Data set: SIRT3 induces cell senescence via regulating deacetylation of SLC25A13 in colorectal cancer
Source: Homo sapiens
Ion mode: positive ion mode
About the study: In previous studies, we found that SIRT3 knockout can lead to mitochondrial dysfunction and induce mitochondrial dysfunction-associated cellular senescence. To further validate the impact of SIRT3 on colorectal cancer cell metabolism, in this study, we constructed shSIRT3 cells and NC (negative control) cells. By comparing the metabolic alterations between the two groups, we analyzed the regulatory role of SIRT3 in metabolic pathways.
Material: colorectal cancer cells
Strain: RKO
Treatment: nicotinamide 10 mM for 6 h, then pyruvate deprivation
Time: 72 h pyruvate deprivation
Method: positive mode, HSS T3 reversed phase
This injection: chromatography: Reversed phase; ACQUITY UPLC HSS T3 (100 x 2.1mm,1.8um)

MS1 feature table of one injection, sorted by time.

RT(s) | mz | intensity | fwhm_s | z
71 | 173.0777 | 6.1e5 | 10 | -
71 | 658.3697 | 6.0e5 | 4 | -
71 | 208.0573 | 5.8e5 | 10 | -
71 | 293.2073 | 5.7e5 | 6 | -
71 | 160.9675 | 5.5e5 | 5 | -
71 | 181.0827 | 5.1e5 | 6 | -
71 | 82.0266 | 5.0e5 | 6 | -
71 | 548.9484 | 5.0e5 | 4 | -
71 | 277.2125 | 4.5e5 | 10 | -
71 | 181.0463 | 4.0e5 | 6 | -
71 | 171.0257 | 3.7e5 | 7 | -
72 | 113.0572 | 3.6e6 | 12 | -
72 | 106.9504 | 2.7e6 | 5 | -
72 | 258.8981 | 1.2e6 | 3 | -
72 | 301.1396 | 1.0e6 | 11 | -
72 | 313.0344 | 5.7e5 | 5 | -
72 | 137.0931 | 5.4e5 | 9 | -
72 | 182.0780 | 4.9e5 | 9 | -
72 | 167.1035 | 4.5e5 | 5 | -
72 | 167.0673 | 3.9e5 | 9 | -
73 | 304.9993 | 4.3e6 | 3 | -
73 | 122.9242 | 1.1e6 | 4 | -
73 | 278.2062 | 6.5e5 | 11 | -
73 | 290.0845 | 5.2e5 | 11 | -
74 | 185.9895 | 5.3e6 | 7 | -
74 | 207.9713 | 4.4e6 | 7 | -
74 | 352.8958 | 3.4e6 | 3 | -
74 | 420.8831 | 2.2e6 | 4 | -
74 | 155.0784 | 2.0e6 | 4 | -
74 | 96.8413 | 6.3e5 | 12 | -
74 | 408.7884 | 2.1e6 | 3 | -
74 | 534.7339 | 1.1e6 | 3 | -
74 | 410.7851 | 7.5e5 | 3 | -
74 | 284.8400 | 6.7e5 | 4 | -
75 | 282.8429 | 4.0e6 | 5 | -
75 | 340.8012 | 3.4e6 | 5 | -
75 | 398.7595 | 2.5e6 | 5 | -
75 | 466.7467 | 1.7e6 | 4 | -
75 | 296.8197 | 1.4e6 | 5 | -
75 | 464.7496 | 1.3e6 | 3 | -
75 | 342.7982 | 1.0e6 | 5 | -
75 | 298.8169 | 9.0e5 | 8 | -
75 | 164.9086 | 8.5e5 | 4 | -
76 | 222.8668 | 5.2e6 | 4 | -
76 | 450.7521 | 5.1e6 | 3 | -
76 | 380.7679 | 4.9e6 | 3 | -
76 | 384.7619 | 4.8e6 | 3 | -
76 | 276.8771 | 4.8e6 | 3 | -
76 | 326.8036 | 4.7e6 | 3 | -
76 | 268.8453 | 4.7e6 | 3 | -
76 | 98.9188 | 4.6e6 | 5 | -
76 | 442.7204 | 4.5e6 | 3 | -
76 | 272.7934 | 3.9e6 | 4 | -
76 | 282.8222 | 3.6e6 | 3 | -
76 | 400.8253 | 3.5e6 | 3 | -
76 | 402.8224 | 3.4e6 | 3 | -
76 | 280.8251 | 3.4e6 | 3 | -
76 | 342.8671 | 3.3e6 | 3 | -
76 | 224.8639 | 3.3e6 | 3 | -
76 | 340.7805 | 3.3e6 | 3 | -
76 | 460.7808 | 3.2e6 | 3 | -
76 | 438.7264 | 3.1e6 | 3 | -
76 | 338.8043 | 3.1e6 | 5 | -
76 | 150.9317 | 3.0e6 | 4 | -
76 | 498.6817 | 2.9e6 | 3 | -
76 | 112.8956 | 2.8e6 | 4 | -
76 | 500.6788 | 2.7e6 | 3 | -
76 | 398.7392 | 2.6e6 | 3 | -
76 | 270.7963 | 2.5e6 | 4 | -
76 | 338.7834 | 2.2e6 | 3 | -
76 | 200.8583 | 2.2e6 | 4 | -
76 | 344.8641 | 2.2e6 | 3 | -
76 | 210.8870 | 2.1e6 | 3 | -
76 | 234.8928 | 2.1e6 | 3 | -
76 | 400.7361 | 2.0e6 | 3 | -
76 | 396.7625 | 2.0e6 | 5 | -
76 | 290.8538 | 1.9e6 | 3 | -
76 | 142.9000 | 1.9e6 | 4 | -
76 | 444.7174 | 1.9e6 | 3 | -
76 | 558.6370 | 1.8e6 | 3 | -
76 | 456.6973 | 1.8e6 | 3 | -
76 | 406.7913 | 1.8e6 | 3 | -
76 | 386.7589 | 1.6e6 | 3 | -
76 | 342.7776 | 1.4e6 | 3 | -
76 | 502.6757 | 1.4e6 | 3 | -
76 | 556.6399 | 1.4e6 | 3 | -
76 | 214.8351 | 1.4e6 | 4 | -
76 | 154.8797 | 1.4e6 | 4 | -
76 | 396.7421 | 1.4e6 | 3 | -
76 | 616.5949 | 1.3e6 | 3 | -
76 | 400.7565 | 1.3e6 | 4 | -
76 | 458.6943 | 1.3e6 | 3 | -
76 | 332.7487 | 1.3e6 | 4 | -
76 | 524.7052 | 1.3e6 | 3 | -
76 | 468.8126 | 1.2e6 | 3 | -
76 | 156.8768 | 1.2e6 | 3 | -
76 | 560.6339 | 1.2e6 | 3 | -
76 | 496.6851 | 1.1e6 | 3 | -
76 | 470.8097 | 1.0e6 | 3 | -
76 | 572.6342 | 8.4e5 | 4 | -
76 | 472.6919 | 7.5e5 | 4 | -
76 | 414.7335 | 7.5e5 | 3 | -
76 | 114.8924 | 7.2e5 | 3 | -
76 | 412.7363 | 5.8e5 | 3 | -
76 | 470.6948 | 4.5e5 | 4 | -
76 | 424.7622 | 3.9e5 | 3 | -
76 | 532.6473 | 3.8e5 | 4 | -
77 | 312.7807 | 4.6e6 | 5 | -
77 | 189.1589 | 4.2e6 | 3 | -
77 | 316.7749 | 4.2e6 | 4 | -
77 | 120.0029 | 3.5e6 | 5 | -
77 | 172.0573 | 3.3e6 | 3 | -
77 | 200.0397 | 3.0e6 | 3 | -
77 | 222.0282 | 2.9e6 | 3 | -
77 | 456.7178 | 2.4e6 | 5 | -
77 | 330.7517 | 2.0e6 | 5 | -
77 | 260.8136 | 2.0e6 | 4 | -
77 | 428.6974 | 1.9e6 | 4 | -
77 | 274.7905 | 1.8e6 | 4 | -
77 | 171.1484 | 1.8e6 | 3 | -
77 | 323.8879 | 1.8e6 | 4 | -
77 | 388.7099 | 1.7e6 | 4 | -
77 | 265.9296 | 1.7e6 | 5 | -
77 | 318.7720 | 1.6e6 | 4 | -
77 | 458.7148 | 1.5e6 | 4 | -
77 | 514.6762 | 1.5e6 | 4 | -
77 | 454.7208 | 1.4e6 | 4 | -
77 | 446.6685 | 1.4e6 | 4 | -
77 | 325.8849 | 1.3e6 | 3 | -
77 | 516.6734 | 1.2e6 | 4 | -
77 | 212.8381 | 1.1e6 | 3 | -
77 | 614.5979 | 1.1e6 | 3 | -
77 | 328.7546 | 1.1e6 | 4 | -
77 | 354.7780 | 1.0e6 | 5 | -
77 | 574.6316 | 9.6e5 | 4 | -
77 | 98.0213 | 9.5e5 | 3 | -
77 | 223.9451 | 7.0e5 | 5 | -
77 | 381.8462 | 7.0e5 | 3 | -
77 | 165.9870 | 6.3e5 | 3 | -
77 | 288.7671 | 4.8e5 | 3 | -
78 | 134.0183 | 5.0e6 | 3 | -
78 | 430.6945 | 4.7e6 | 4 | -
78 | 260.0258 | 4.7e6 | 4 | -
78 | 168.0760 | 4.6e6 | 3 | -
78 | 169.0576 | 4.6e6 | 3 | -
78 | 374.7332 | 4.6e6 | 4 | -
78 | 264.0126 | 4.5e6 | 4 | -
78 | 432.6915 | 4.4e6 | 4 | -
78 | 169.9850 | 4.1e6 | 5 | -
78 | 148.0032 | 3.2e6 | 4 | -
78 | 370.7391 | 3.2e6 | 7 | -
78 | 490.6499 | 3.1e6 | 3 | -
78 | 285.9943 | 2.7e6 | 4 | -
78 | 434.6886 | 2.5e6 | 7 | -
78 | 488.6529 | 2.5e6 | 3 | -
78 | 177.0239 | 2.5e6 | 4 | -
78 | 145.9845 | 2.2e6 | 2 | -
78 | 376.7302 | 2.0e6 | 6 | -
78 | 178.0079 | 1.8e6 | 4 | -
78 | 150.0754 | 1.7e6 | 2 | -
78 | 492.6470 | 1.6e6 | 3 | -
78 | 448.6655 | 1.6e6 | 6 | -
78 | 550.6050 | 1.5e6 | 3 | -
78 | 376.7776 | 1.3e6 | 5 | -
78 | 434.7361 | 1.3e6 | 5 | -
78 | 202.0369 | 1.2e6 | 3 | -
78 | 154.0468 | 9.7e5 | 3 | -
78 | 504.6268 | 9.4e5 | 3 | -
78 | 267.9266 | 8.9e5 | 3 | -
78 | 436.7330 | 8.8e5 | 8 | -
78 | 199.9897 | 8.7e5 | 4 | -
78 | 374.7806 | 8.2e5 | 7 | -
79 | 76.0397 | 5.0e6 | 5 | -
79 | 305.0680 | 4.9e6 | 2 | -
79 | 104.1106 | 4.4e6 | 3 | -
79 | 337.9035 | 3.7e6 | 3 | -
79 | 339.9005 | 3.6e6 | 3 | -
79 | 132.0651 | 3.5e6 | 3 | -
79 | 158.0207 | 3.4e6 | 3 | -
79 | 289.9740 | 3.2e6 | 3 | -
79 | 165.0321 | 2.8e6 | 3 | -
79 | 223.9840 | 2.3e6 | 3 | -
79 | 191.0394 | 1.8e6 | 3 | -
79 | 340.0461 | 1.8e6 | 3 | -
79 | 104.1410 | 1.7e6 | 3 | -
79 | 305.9477 | 1.3e6 | 3 | -
79 | 237.9607 | 1.2e6 | 2 | -
79 | 399.9036 | 1.1e6 | 4 | -
79 | 326.0124 | 9.0e5 | 3 | -
79 | 401.9001 | 9.0e5 | 3 | -
79 | 421.8851 | 8.6e5 | 3 | -
79 | 221.0175 | 8.6e5 | 3 | -
79 | 104.1127 | 7.8e5 | 4 | -
79 | 457.8617 | 7.3e5 | 2 | -
79 | 195.0020 | 7.0e5 | 8 | -
79 | 219.0256 | 4.2e6 | 8 | -
79 | 296.0645 | 4.0e6 | 4 | -
79 | 400.0489 | 3.8e6 | 3 | -
79 | 216.0622 | 3.3e6 | 3 | -
79 | 341.9452 | 2.8e6 | 4 | -
